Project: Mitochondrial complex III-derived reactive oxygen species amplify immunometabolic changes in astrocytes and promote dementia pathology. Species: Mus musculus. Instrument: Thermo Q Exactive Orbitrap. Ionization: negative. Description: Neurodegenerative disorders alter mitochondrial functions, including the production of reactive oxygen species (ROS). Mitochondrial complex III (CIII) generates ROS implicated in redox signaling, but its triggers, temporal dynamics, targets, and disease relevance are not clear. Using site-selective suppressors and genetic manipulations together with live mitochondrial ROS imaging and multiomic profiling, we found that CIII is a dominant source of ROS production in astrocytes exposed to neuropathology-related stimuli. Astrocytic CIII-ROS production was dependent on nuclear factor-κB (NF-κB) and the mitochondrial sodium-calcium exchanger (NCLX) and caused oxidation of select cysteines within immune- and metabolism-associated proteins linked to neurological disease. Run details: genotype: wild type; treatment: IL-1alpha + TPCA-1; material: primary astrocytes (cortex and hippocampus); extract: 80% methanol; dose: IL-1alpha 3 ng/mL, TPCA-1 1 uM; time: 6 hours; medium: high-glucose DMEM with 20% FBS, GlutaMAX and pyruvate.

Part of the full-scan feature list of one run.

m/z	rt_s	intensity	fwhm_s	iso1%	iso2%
141.017	27	1.4e6	21	-	-
141.017	49	1.4e6	22	-	-
141.017	59	1.5e6	10	-	-
112.999	62	5.6e5	29	-	-
141.017	75	1.6e6	16	-	-
141.017	85	1.7e6	11	-	-
473.282	105	1.0e6	10	32	7
866.591	106	9.0e5	14	56	-
840.575	106	7.9e5	16	55	24
868.606	106	5.9e5	14	50	20
818.591	107	1.1e6	18	51	-
748.528	110	4.3e5	18	52	-
790.564	111	5.3e5	17	-	-
265.148	113	4.0e6	13	14	5
327.233	113	3.7e6	15	22	3
273.127	113	2.1e6	15	30	-
331.264	113	1.8e6	15	24	3
395.243	114	3.5e6	17	24	4
329.248	114	2.2e6	17	27	3
431.220	114	1.1e6	19	26	30
155.002	114	5.7e5	33	-	-
305.248	116	1.8e6	15	22	2
283.264	117	1.3e7	18	20	2
303.233	117	1.1e7	15	22	3
269.248	117	7.8e5	17	18	-
281.248	118	1.4e7	17	19	3
279.233	118	3.0e6	14	20	3
267.233	119	6.3e5	16	21	-
297.243	119	4.6e5	16	19	-
255.233	120	2.4e7	16	17	1
253.217	120	3.8e6	14	17	4
241.217	122	8.5e5	14	17	-
227.201	124	2.5e6	14	14	-
239.129	124	1.1e6	11	15	-
112.999	124	6.0e5	112	-	-
233.046	126	6.6e5	10	5	-
582.377	129	7.9e5	23	33	7
199.170	130	2.3e6	12	13	-
580.362	131	7.3e5	22	34	-
554.346	135	1.6e6	22	29	6
171.139	140	8.2e5	12	10	-
157.123	145	1.3e6	6	10	-
155.002	145	4.9e5	9	-	-
278.040	155	4.6e6	18	13	4
235.034	155	5.5e5	18	12	7
141.017	159	2.3e6	78	-	-
143.108	159	1.0e6	13	9	-
498.289	159	6.7e5	19	30	3
187.007	160	2.2e6	10	7	5
242.176	175	6.5e5	7	13	-
129.092	175	5.7e5	8	7	-
146.966	180	1.4e6	12	-	-
141.017	188	2.6e6	36	-	-
112.986	190	1.9e7	13	2	1
129.056	204	3.0e6	41	6	-
100.946	215	1.5e6	5	-	-
112.999	220	5.3e5	47	-	-
98.949	221	7.5e6	9	0	40
220.887	224	7.2e5	9	-	-
222.884	224	4.5e5	9	-	-
168.066	252	2.1e6	16	9	-
112.999	254	5.4e5	63	-	-
353.049	268	1.2e7	19	21	4
115.040	271	7.1e5	25	6	-
111.020	283	1.1e6	19	5	-
146.966	285	1.1e6	11	-	-
192.067	289	6.8e5	17	11	-
141.017	300	3.5e6	95	-	-
209.045	310	5.0e5	16	10	-
112.999	312	5.2e5	20	-	-
178.051	318	2.9e6	15	10	-
198.088	330	4.9e5	15	9	-
112.052	344	3.0e6	14	5	-
119.035	347	2.4e6	41	-	-
117.056	347	4.6e5	17	5	-
112.999	352	6.0e5	41	-	-
141.017	355	4.0e6	56	-	-
243.062	363	4.5e5	14	10	-
135.031	381	2.0e6	16	5	-
283.028	388	7.4e5	73	-	-
112.999	392	6.4e5	25	-	-
164.071	393	5.9e6	4	-	-
147.045	397	4.3e5	5	-	-
114.056	398	6.1e5	14	6	-
192.033	399	7.0e6	14	7	4
87.009	399	1.7e6	5	-	-
88.004	399	4.8e5	281	-	-
103.040	400	1.1e6	14	5	-
179.035	402	2.3e6	16	10	-
306.083	402	9.1e5	17	20	13
164.071	403	5.4e7	13	10	-
147.045	403	9.8e5	12	11	-
246.074	403	6.3e5	17	13	-
87.009	404	5.7e6	5	-	-
88.004	411	4.7e5	9	-	-
117.019	411	4.3e5	218	-	-
87.009	412	1.5e7	17	3	1
112.999	415	7.1e5	24	-	-
130.087	419	9.5e7	15	7	-
132.012	420	1.9e6	12	4	5
122.025	420	4.4e5	61	-	-
146.966	422	6.5e5	19	-	-
155.002	422	5.2e5	273	-	-
88.004	423	4.5e5	30	-	-
165.076	425	4.6e5	10	-	-
254.080	427	6.7e5	13	12	36
218.103	428	1.5e7	15	9	1
281.099	428	8.0e5	16	11	-
155.002	428	5.4e5	6	-	-
124.040	436	6.3e5	46	-	-
155.001	436	5.5e5	5	-	-
117.019	436	4.7e5	32	-	-
130.082	437	5.6e5	9	5	4
196.072	438	6.8e5	12	10	-
272.099	439	1.3e6	17	17	13
212.090	439	8.5e5	18	9	-
130.083	439	5.5e5	12	6	4
354.102	439	4.9e5	17	20	-
130.082	440	5.7e5	13	5	-
130.051	440	5.0e5	11	6	-
87.009	443	2.3e6	9	-	-
144.066	443	5.1e5	6	-	-
166.018	448	1.3e6	14	5	4
144.066	448	7.3e5	9	7	-
181.072	449	8.7e5	15	7	-
190.018	449	6.7e5	18	7	4
121.050	449	5.4e5	15	4	-
141.017	452	4.5e6	207	-	-
131.091	452	1.2e6	9	-	-
181.050	457	9.1e5	15	10	-
103.040	459	9.3e5	15	4	-
148.044	462	9.9e6	6	6	-
203.082	462	7.3e6	15	12	1
155.002	463	5.8e5	33	-	-
285.085	463	5.0e5	18	-	-
230.046	464	5.3e5	18	7	5
290.055	466	6.2e5	15	-	-
150.039	466	5.0e5	11	7	-
160.061	468	5.0e5	13	7	-
89.024	471	2.0e7	5	-	-
243.062	473	9.1e5	15	10	-
124.040	473	7.1e5	33	-	-
89.024	481	1.6e8	12	0	1
187.042	481	2.3e7	14	7	1
130.087	481	6.3e6	21	-	-
186.045	481	5.7e6	14	2	26
90.028	481	5.6e6	16	1	1
171.027	481	1.1e6	17	6	-
201.038	481	7.8e5	11	7	-
261.046	482	9.0e5	14	12	15
171.015	482	4.6e5	21	9	14
231.036	483	1.4e6	21	11	3
91.028	486	1.1e6	20	-	-
89.028	488	6.4e5	17	-	-
101.024	488	4.6e5	45	-	-
112.999	489	7.6e5	15	6	-
103.040	494	4.6e5	29	-	-
146.966	496	8.8e5	7	-	-
198.074	496	5.0e5	16	8	-
116.072	497	3.7e7	7	0	-
155.002	497	5.9e5	27	-	-
258.083	498	8.8e5	15	14	13
101.024	498	4.4e5	12	-	-
89.024	499	4.1e7	15	-	-
117.075	499	2.2e6	15	2	-
112.999	499	7.1e5	7	-	-
114.056	503	3.0e6	15	5	1
130.087	505	3.1e6	10	-	-
202.026	507	7.7e5	213	-	-
112.999	507	7.0e5	9	-	-
88.004	507	5.1e5	89	-	-
128.035	509	1.2e7	18	6	1
146.966	509	1.8e6	20	-	-
151.061	509	1.3e6	16	6	-
213.013	510	5.0e5	14	6	-
89.024	512	1.7e7	20	-	-
210.038	512	4.9e5	18	8	-
201.025	513	7.2e6	211	-	-
203.023	514	1.0e6	210	7	-
151.026	517	3.7e6	19	6	-
283.028	518	9.1e5	113	-	-
155.002	527	7.0e5	40	3	-
187.072	529	5.1e5	14	7	-
242.051	531	2.1e6	23	-	-
367.105	534	8.1e6	16	14	3
222.134	534	4.0e6	9	10	1
366.108	534	2.2e6	15	-	-
161.045	534	1.2e6	21	8	8
343.187	534	9.8e5	7	16	-
262.069	534	8.1e5	20	12	-
281.107	534	5.5e5	7	12	-
131.035	534	5.0e5	23	6	-
180.066	536	1.4e7	17	-	-
179.056	536	6.4e6	20	7	1
360.130	536	1.8e6	11	16	3
113.024	536	1.6e6	20	7	-
143.035	536	1.0e6	22	-	-
146.046	537	2.9e6	12	6	-
326.109	537	6.9e5	9	10	-
71.014	537	6.5e5	20	3	-
